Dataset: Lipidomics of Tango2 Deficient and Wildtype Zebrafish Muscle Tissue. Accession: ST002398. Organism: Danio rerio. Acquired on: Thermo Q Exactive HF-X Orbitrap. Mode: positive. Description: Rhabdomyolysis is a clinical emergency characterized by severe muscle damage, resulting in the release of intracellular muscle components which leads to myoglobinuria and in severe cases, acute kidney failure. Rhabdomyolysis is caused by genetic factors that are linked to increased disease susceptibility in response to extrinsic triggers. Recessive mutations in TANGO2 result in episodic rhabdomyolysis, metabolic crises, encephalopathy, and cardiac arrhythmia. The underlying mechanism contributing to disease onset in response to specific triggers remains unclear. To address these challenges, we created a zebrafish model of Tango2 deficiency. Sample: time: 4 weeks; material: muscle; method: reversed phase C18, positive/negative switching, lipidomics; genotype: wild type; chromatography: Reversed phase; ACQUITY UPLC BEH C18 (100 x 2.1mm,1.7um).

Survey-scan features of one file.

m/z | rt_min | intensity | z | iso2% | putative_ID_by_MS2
820.5858 | 11.36 | 3.9e7 | 1 | - | C47H83NO8P+
762.6013 | 11.38 | 2.0e9 | 1 | 12 | C42H85NO8P+
784.5848 | 11.38 | 6.7e7 | 1 | - | C42H84NNaO8P+
760.6228 | 11.38 | 4.6e7 | - | - | C43H87NO7P+
337.2737 | 11.38 | 4.1e7 | 1 | - | C21H37O3+
794.6244 | 11.38 | 3.9e7 | 1 | - |
1524.1953 | 11.38 | 3.9e7 | 1 | 46 |
788.6171 | 11.40 | 7.5e9 | 1 | 14 | C44H87NO8P+
1576.2276 | 11.40 | 4.4e8 | 1 | 54 |
1550.2118 | 11.40 | 2.3e8 | 1 | 53 |
810.5989 | 11.40 | 1.7e8 | 1 | - | C44H86NNaO8P+
822.6380 | 11.40 | 6.2e7 | 1 | - | PC O-40:5, C48H88NO7P [M+H]+
1602.2419 | 11.40 | 4.9e7 | 1 | 52 |
826.5729 | 11.40 | 4.3e7 | 1 | 20 | C44H86KNO8P+
785.6541 | 11.43 | 1.1e8 | 1 | 13 | C45H90N2O6P+
992.7116 | 11.47 | 1.7e8 | 1 | 25 | C60H98NO8P [M+H]+
816.6417 | 11.47 | 1.2e8 | 1 | 9 |
385.2740 | 11.47 | 5.6e7 | 1 | - | C25H37O3+
811.6699 | 11.49 | 3.5e8 | 1 | 15 |
814.5963 | 11.49 | 1.7e8 | 1 | 14 |
840.6486 | 11.49 | 1.6e8 | 1 | 15 |
876.6489 | 11.49 | 1.6e8 | 1 | 17 |
673.5773 | 11.49 | 1.0e8 | 1 | 12 | C43H77O5+
759.6387 | 11.52 | 2.1e8 | 1 | 11 | SM 38:1;O2, C43H87N2O6P [M+H]+
548.5408 | 11.52 | 1.0e8 | 1 | 8 | Cer 36:1;O2, C36H71NO3 [M+H-H2O]+
778.5759 | 11.52 | 8.0e7 | 1 | - | C45H81NO7P+
641.5124 | 11.56 | 3.5e7 | 1 | 9 |
1018.7281 | 11.58 | 2.3e9 | 1 | 25 |
570.5479 | 11.58 | 2.1e8 | 1 | 9 |
610.5406 | 11.58 | 1.3e8 | 1 | 9 |
346.3335 | 11.58 | 1.1e8 | 1 | 3 |
299.2583 | 11.58 | 8.3e7 | 1 | - | C18H35O3+
605.5844 | 11.58 | 6.7e7 | 1 | 8 |
1040.7092 | 11.58 | 5.5e7 | 1 | 27 |
605.5515 | 11.60 | 2.5e8 | 1 | 10 |
746.5706 | 11.60 | 2.5e8 | 1 | - |
776.6174 | 11.60 | 2.4e8 | 1 | 13 |
866.6643 | 11.63 | 5.2e7 | - | - |
864.6489 | 11.63 | 5.0e7 | 1 | - | C50H90NO8P [M+H]+
691.5283 | 11.65 | 9.4e7 | 1 | 12 |
